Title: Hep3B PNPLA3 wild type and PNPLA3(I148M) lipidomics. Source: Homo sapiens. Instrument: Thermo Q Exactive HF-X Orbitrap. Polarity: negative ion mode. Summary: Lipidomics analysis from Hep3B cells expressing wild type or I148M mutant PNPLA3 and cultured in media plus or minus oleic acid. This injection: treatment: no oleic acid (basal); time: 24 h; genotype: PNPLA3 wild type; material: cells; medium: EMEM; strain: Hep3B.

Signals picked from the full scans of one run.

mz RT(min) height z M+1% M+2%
859.5852 10.45 2.4e5 - - -
846.5302 10.45 1.9e5 - - -
815.6520 10.45 1.9e5 - - -
951.5231 10.45 1.4e5 - - -
508.4734 10.45 1.4e5 1 49 -
748.6120 10.45 1.3e5 - - -
778.5251 10.45 8.4e4 - - -
407.1689 10.45 7.6e4 - - -
571.4698 10.45 7.5e4 - - -
329.0327 10.45 7.2e4 - - -
730.5808 10.45 6.9e4 - - -
302.8324 10.45 5.8e4 - - -
714.5527 10.46 1.9e5 1 46 -
935.5652 10.46 1.2e5 1 60 -
727.6007 10.46 1.2e5 - - -
228.9055 10.46 9.5e4 - - -
846.5995 10.46 6.0e4 - - -
239.0923 10.46 5.9e4 - - -
752.5413 10.46 5.4e4 - - -
699.6174 10.48 1.3e5 1 52 -
271.0161 10.48 9.9e4 - - -
839.6151 10.48 9.6e4 - - -
297.1531 10.48 6.5e4 - - -
744.5967 10.48 4.9e4 - - -
683.6114 10.48 4.9e4 - - -
903.4929 10.48 4.5e4 - - -
841.5225 10.49 3.2e5 1 62 19
1094.6843 10.49 1.3e5 1 65 -
484.9999 10.49 9.6e4 - - -
829.5477 10.49 9.1e4 - - -
797.5172 10.49 8.9e4 - - -
212.9105 10.49 8.6e4 - - -
664.4207 10.49 6.4e4 - - -
841.6279 10.49 6.1e4 - - -
927.5963 10.49 5.4e4 - - -
681.6156 10.49 5.3e4 - - -
953.5368 10.51 1.8e5 - - -
226.9783 10.51 1.8e5 - - -
823.6242 10.51 1.6e5 1 58 -
795.5888 10.51 1.5e5 1 73 -
211.0972 10.51 5.6e4 - - -
216.8794 10.51 4.8e4 - - -
856.5340 10.52 1.3e5 - - -
527.4671 10.52 3.9e4 - - -
926.5919 10.54 1.0e5 - - -
869.5360 10.54 7.8e4 - - -
794.5557 10.55 1.6e5 - - -
807.5004 10.55 7.9e4 - - -
202.9285 10.55 6.2e4 - - -
227.0923 10.55 3.8e4 - - -
803.5541 10.57 1.3e5 - - -
1476.1015 10.57 1.3e5 - - -
206.9723 10.57 6.6e4 - - -
214.5114 10.58 2.1e5 - - -
727.6470 10.58 1.4e5 - - -
707.4880 10.58 1.1e5 - - -
865.5792 10.58 6.4e4 - - -
1477.1013 10.60 2.8e5 1 62 -
1574.1005 10.60 1.7e5 1 91 -
862.5478 10.60 1.4e5 - - -
939.5223 10.60 1.3e5 - - -
1487.0813 10.60 1.2e5 1 95 -
737.5376 10.61 1.6e5 - - -
1586.1070 10.61 1.5e5 - - -
1503.1118 10.61 1.2e5 1 80 -
747.7348 10.61 1.0e5 - - -
1465.0828 10.61 7.3e4 - - -
1518.1205 10.63 3.3e5 1 69 43
748.9609 10.63 1.1e5 - - -
302.8293 10.63 9.5e4 - - -
1588.1151 10.63 8.8e4 - - -
747.9369 10.64 3.3e5 1 46 -
747.1778 10.64 2.6e5 1 51 -
742.6359 10.64 2.3e5 - - -
714.5036 10.64 1.6e5 - - -
754.5751 10.64 1.5e5 - - -
688.4961 10.64 1.4e5 - - -
835.5330 10.66 2.1e5 - - -
831.5283 10.66 1.3e5 - - -
738.5417 10.66 1.3e5 - - -
732.6254 10.67 1.7e5 - - -
687.5114 10.67 1.3e5 - - -
741.5822 10.67 9.9e4 - - -
1587.1103 10.67 9.6e4 - - -
772.5151 10.68 2.5e5 - - -
945.5128 10.68 1.1e5 - - -
534.4891 10.70 2.2e5 - - -
222.8778 10.70 5.8e4 - - -
820.5702 10.72 1.5e5 - - -
535.4923 10.72 1.3e5 - - -
952.6079 10.72 9.8e4 - - -
212.6454 10.72 8.7e4 - - -
1656.1214 10.73 2.6e5 1 101 56
980.5190 10.73 1.5e5 - - -
864.5766 10.73 1.4e5 - - -
857.8361 10.73 1.2e5 - - -
843.3768 10.73 1.1e5 - - -
1026.2535 10.73 9.5e4 1 82 -
212.6402 10.73 8.3e4 - - -
791.5427 10.74 3.3e5 1 32 -
1454.1012 10.74 2.5e5 1 45 -
481.3327 10.74 2.2e5 - - -
850.0941 10.74 1.2e5 - - -
1625.0805 10.74 1.0e5 - - -
851.0091 10.74 8.6e4 - - -
344.9788 10.74 5.7e4 - - -
840.5298 10.76 6.7e4 - - -
1524.0474 10.77 1.1e5 - - -
800.6112 10.77 7.2e4 - - -
1453.0969 10.79 3.0e5 - - -
686.4777 10.79 2.9e5 - - -
722.6165 10.79 2.5e5 - - -
977.7661 10.79 9.9e4 - - -
781.6320 10.80 2.2e5 - - -
815.6516 10.80 2.1e5 - - -
797.5178 10.80 1.7e5 1 68 -
771.5190 10.80 1.5e5 - - -
453.4316 10.80 1.3e5 - - -
702.5880 10.80 1.3e5 - - -
553.3384 10.80 1.3e5 - - -
1489.1694 10.80 1.2e5 - - -
743.5963 10.80 1.2e5 - - -
411.3845 10.80 1.2e5 - - -
481.4629 10.80 9.8e4 - - -
503.3720 10.80 8.5e4 - - -
545.3466 10.80 8.0e4 - - -
313.2386 10.80 7.0e4 - - -
747.5222 10.82 3.3e5 1 46 -
806.5358 10.82 3.1e5 1 57 -
475.3600 10.82 3.1e5 - - -
1582.1042 10.82 2.4e5 1 119 -
455.4108 10.82 2.1e5 - - -
439.4158 10.82 1.6e5 - - -
736.4924 10.82 1.6e5 - - -
880.4878 10.82 1.4e5 - - -
724.4937 10.82 1.4e5 - - -
944.5631 10.82 1.3e5 - - -
831.6473 10.82 8.5e4 - - -
329.2332 10.82 8.4e4 - - -
721.5884 10.82 7.4e4 - - -
505.3512 10.83 3.1e5 - - -
311.1688 10.83 2.3e5 - - -
425.4005 10.83 1.9e5 - - -
740.5110 10.83 1.7e5 - - -
473.3448 10.83 1.6e5 - - -
873.5513 10.83 1.3e5 1 63 -
242.1759 10.83 9.0e4 - - -
561.2276 10.85 3.5e5 1 53 -
759.5193 10.85 3.1e5 1 53 -
560.2288 10.85 3.0e5 - - -
732.4977 10.85 2.8e5 - - -
479.3520 10.85 2.1e5 - - -
559.2273 10.85 1.9e5 - - -
750.9020 10.85 1.7e5 - - -
1025.2537 10.85 1.4e5 - - -
723.6225 10.85 1.3e5 - - -
864.5092 10.85 1.1e5 - - -
482.3356 10.85 9.3e4 - - -
879.5869 10.86 2.8e5 - - -
719.5872 10.86 2.5e5 - - -
1568.0680 10.86 2.1e5 1 85 51
467.4469 10.86 1.1e5 - - -
297.1533 10.86 1.0e5 - - -
339.2000 10.86 7.6e4 - - -
315.2540 10.86 7.5e4 - - -
763.5945 10.88 2.7e5 - - -
1447.1232 10.88 2.6e5 1 68 65
756.4105 10.88 2.3e5 - - -
768.6803 10.88 2.2e5 - - -
1594.0837 10.88 1.5e5 1 144 -
735.5818 10.88 1.2e5 - - -
844.5972 10.88 9.9e4 - - -
748.6105 10.88 7.3e4 - - -
822.5306 10.89 2.5e5 - - -
898.4823 10.89 1.7e5 - - -
892.4667 10.92 3.1e5 - - -
692.5146 10.92 1.6e5 - - -
1471.0481 10.92 1.5e5 - - -
762.1338 10.94 2.7e5 1 63 -
1563.0432 10.95 1.9e5 - - -
913.5708 10.97 2.0e5 - - -
1577.0803 10.97 1.7e5 - - -
214.5086 10.98 2.7e5 - - -
906.5036 10.99 3.0e5 1 58 -
783.9053 10.99 2.0e5 - - -
795.0163 10.99 1.9e5 - - -
1485.0813 10.99 1.2e5 - - -
771.2703 11.01 1.9e5 - - -
890.5253 11.02 1.9e5 - - -
720.4988 11.04 3.3e5 - - -
740.5135 11.04 2.1e5 - - -
1641.0941 11.05 2.5e5 1 117 -
722.5357 11.05 2.3e5 - - -
811.5345 11.05 2.1e5 - - -
840.5752 11.08 3.2e5 1 52 -
206.6401 11.10 2.3e5 - - -
200.6449 11.10 1.0e5 - - -
761.5342 11.11 1.9e5 - - -
746.5140 11.13 2.9e5 - - -
1612.1386 11.13 2.3e5 - - -
